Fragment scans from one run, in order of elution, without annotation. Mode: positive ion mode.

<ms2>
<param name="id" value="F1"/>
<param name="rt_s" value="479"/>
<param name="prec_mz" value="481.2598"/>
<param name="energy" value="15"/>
<productMz>234.1473 481.2605</productMz>
<relInt>1 100</relInt>
</ms2>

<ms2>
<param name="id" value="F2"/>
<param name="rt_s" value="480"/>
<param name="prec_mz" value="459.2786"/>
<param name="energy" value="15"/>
<productMz>105.8545 116.0721 120.0802 129.1045 133.0883 138.0906 154.0672 159.0933 170.0567 177.1123 181.0414 186.0886 189.1014 199.1121 203.1018 241.0957 241.8454 255.1140 270.0547 283.1089 284.0792 285.0721 286.0044 307.3300 308.1068 313.2728 324.2073 325.1053 325.1156 329.0652 345.0773 357.0742 373.7028 377.1667 415.3272 435.1653</productMz>
<relInt>44 75 47 75 43 41 43 36 55 42 40 41 44 48 40 100 42 37 53 47 39 74 42 48 40 46 55 59 37 42 41 80 41 51 40 44</relInt>
</ms2>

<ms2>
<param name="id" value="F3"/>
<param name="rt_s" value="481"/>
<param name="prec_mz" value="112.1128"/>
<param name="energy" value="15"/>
<productMz>112.1135 112.1308 112.2513</productMz>
<relInt>100 18 20</relInt>
</ms2>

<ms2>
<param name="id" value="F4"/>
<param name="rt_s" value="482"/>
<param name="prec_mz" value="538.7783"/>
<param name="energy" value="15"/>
<productMz>101.0708 120.0818 121.0627 129.0657 129.1019 169.0957 180.0894 185.0822 209.0527 212.1442 213.0868 215.1387 221.1363 226.1154 240.1341 244.1301 269.1366 297.0216 336.9365 347.2213 366.0693 382.1329 382.9575 394.1711 399.3079 401.7325 419.7106 459.0737 478.2128 481.2526 481.2607 489.1684 505.3836 519.2549 523.2595 523.2753</productMz>
<relInt>37 74 45 77 100 34 38 41 40 36 34 61 51 41 47 42 57 53 36 37 37 57 37 41 45 38 38 47 41 54 84 49 52 40 40 67</relInt>
</ms2>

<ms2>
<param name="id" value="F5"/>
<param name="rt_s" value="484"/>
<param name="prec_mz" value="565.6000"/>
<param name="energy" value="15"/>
<productMz>102.0560 129.1021 136.0771 154.0497 156.9425 168.0998 171.0382 177.8730 180.1155 240.1357 256.1314 274.0423 275.0707 297.1568 329.1510 332.2107 374.1665 389.2289 391.0830 453.2178 470.1728 478.7230 480.2208 492.2592 493.2286 497.2812 506.2384 522.5902 529.2350 543.7537 545.2361 547.4988 550.8946 553.5699 560.4868 561.9441</productMz>
<relInt>45 100 63 59 43 47 50 43 45 48 57 66 52 65 69 57 45 69 62 63 48 46 45 43 53 52 43 45 46 52 81 77 46 46 54 58</relInt>
</ms2>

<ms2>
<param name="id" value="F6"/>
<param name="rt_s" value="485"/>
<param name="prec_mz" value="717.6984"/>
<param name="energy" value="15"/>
<productMz>110.0728 120.0811 129.1055 173.1431 183.1190 213.1241 240.1369 258.1076 282.1886 340.2103 349.9536 362.1444 399.7461 423.0655 436.1342 438.2621 447.0446 465.1907 573.9114 627.1463 632.7994 635.7828 641.2412 644.3278 644.6745 646.8622 656.1986 659.2644 671.0961 672.9827 683.0314 695.5782 703.3615 711.8386 714.3342 717.7022</productMz>
<relInt>50 76 55 47 56 48 67 75 53 62 60 48 78 56 50 55 51 56 53 52 46 48 55 68 99 59 57 61 100 47 59 56 56 50 75 76</relInt>
</ms2>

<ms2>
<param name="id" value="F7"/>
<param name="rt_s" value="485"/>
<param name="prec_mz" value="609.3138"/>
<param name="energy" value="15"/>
<productMz>108.0780 110.0736 129.1029 136.0758 155.0817 167.0803 180.1030 185.0961 211.1051 231.0417 246.1160 288.0642 347.0789 355.6676 363.0949 372.2571 389.2096 397.1974 435.1906 445.9234 473.6822 493.0899 496.5552 512.0922 536.2524 538.2463 547.9138 559.2250 559.3074 565.2855 570.2650 570.9518 571.2441 581.6159 600.2603 609.3124</productMz>
<relInt>44 46 57 50 89 39 40 39 44 46 39 41 42 38 63 40 44 40 43 40 41 38 44 41 39 44 60 49 50 58 40 75 54 100 42 97</relInt>
</ms2>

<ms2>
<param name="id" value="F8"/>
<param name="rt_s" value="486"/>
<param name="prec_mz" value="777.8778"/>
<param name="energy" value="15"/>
<productMz>128.0705 129.1028 132.0999 214.1187 215.0651 303.1291 337.1545 474.1430 508.2360 555.7487 572.6500 579.2305 624.6664 631.2659 635.3034 643.6932 660.2413 662.8134 668.3415 673.2719 694.6714 695.6797 732.3699 733.7107 736.2932 738.3559 739.8017 741.0607 742.6340 745.0226 756.8145 765.6306 770.8619 771.3638 772.9050 777.8665</productMz>
<relInt>37 52 36 34 36 40 50 36 36 40 43 39 43 34 35 34 39 37 36 58 46 60 43 72 54 42 56 36 36 38 47 100 59 65 61 46</relInt>
</ms2>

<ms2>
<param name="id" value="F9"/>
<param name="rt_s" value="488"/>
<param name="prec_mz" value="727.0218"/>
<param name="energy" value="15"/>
<productMz>114.0550 126.0546 129.1025 155.0841 185.0547 189.1238 229.0836 230.0044 231.0626 256.0910 344.1143 472.1662 514.2690 541.0335 543.2003 544.1983 551.2742 582.9684 620.8488 621.3495 646.9792 656.9543 661.0028 661.3550 662.6844 671.9346 672.2912 677.0699 678.3746 687.3441 688.8022 701.1605 704.6472 714.3254 718.0062 724.9974</productMz>
<relInt>82 47 59 53 44 42 45 35 62 42 40 45 36 56 100 46 45 43 43 57 71 45 44 50 43 37 39 36 45 38 57 40 50 39 42 41</relInt>
</ms2>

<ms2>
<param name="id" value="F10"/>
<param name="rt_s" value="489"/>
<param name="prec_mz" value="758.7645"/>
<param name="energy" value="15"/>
<productMz>126.0540 129.1016 159.0767 187.0707 219.0786 245.0750 247.0757 282.1440 301.2018 316.1521 384.1676 468.9229 492.2644 503.1546 578.3179 590.7600 599.8334 602.3139 609.2630 635.6739 643.6897 651.2726 652.3577 659.6909 682.3095 698.2979 717.0593 717.2986 724.9557 731.3362 735.6816 747.6619 748.8651 750.3669 753.3452 753.8660</productMz>
<relInt>46 61 53 47 45 51 44 47 63 55 48 61 59 59 69 71 50 45 49 51 61 52 45 43 49 44 63 48 46 47 65 46 48 57 100 49</relInt>
</ms2>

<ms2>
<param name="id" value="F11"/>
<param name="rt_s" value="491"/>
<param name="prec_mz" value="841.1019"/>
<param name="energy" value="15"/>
<productMz>141.1027 167.1149 233.1304 240.1351 254.1642 283.1754 417.2164 418.2216 521.2742 603.3271 657.2896 665.3625 672.8614 677.2473 690.6926 699.3386 699.3561 708.3695 735.9777 772.8622 792.4078 792.4246 793.4359 793.7323 796.4593 802.3874 802.8112 811.3424 811.9645 821.3622 822.0498 823.2057 825.4816 825.7430 827.0542 837.6597</productMz>
<relInt>55 29 27 36 26 32 100 34 26 27 27 33 41 29 26 26 33 33 43 45 30 27 28 31 44 26 30 43 27 33 44 38 29 31 27 32</relInt>
</ms2>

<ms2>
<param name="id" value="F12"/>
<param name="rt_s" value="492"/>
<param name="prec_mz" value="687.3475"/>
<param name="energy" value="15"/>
<productMz>102.0546 129.1042 140.0836 158.0930 174.0607 185.1652 230.9497 244.1278 255.1445 272.1708 385.2551 417.2218 493.2538 562.7694 562.9378 576.8767 594.7389 606.6443 611.3093 627.4704 630.9971 641.0447 642.9525 644.1113 645.2652 646.2744 652.7230 658.2603 666.3665 672.6539 678.6189 682.2779 683.1268 683.5150 683.7012 687.3409</productMz>
<relInt>8 9 4 4 5 3 4 3 20 4 7 3 4 4 3 4 6 4 3 4 4 4 4 5 4 4 3 3 3 5 4 5 4 4 5 100</relInt>
</ms2>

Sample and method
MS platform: Waters SYNAPT G2-S
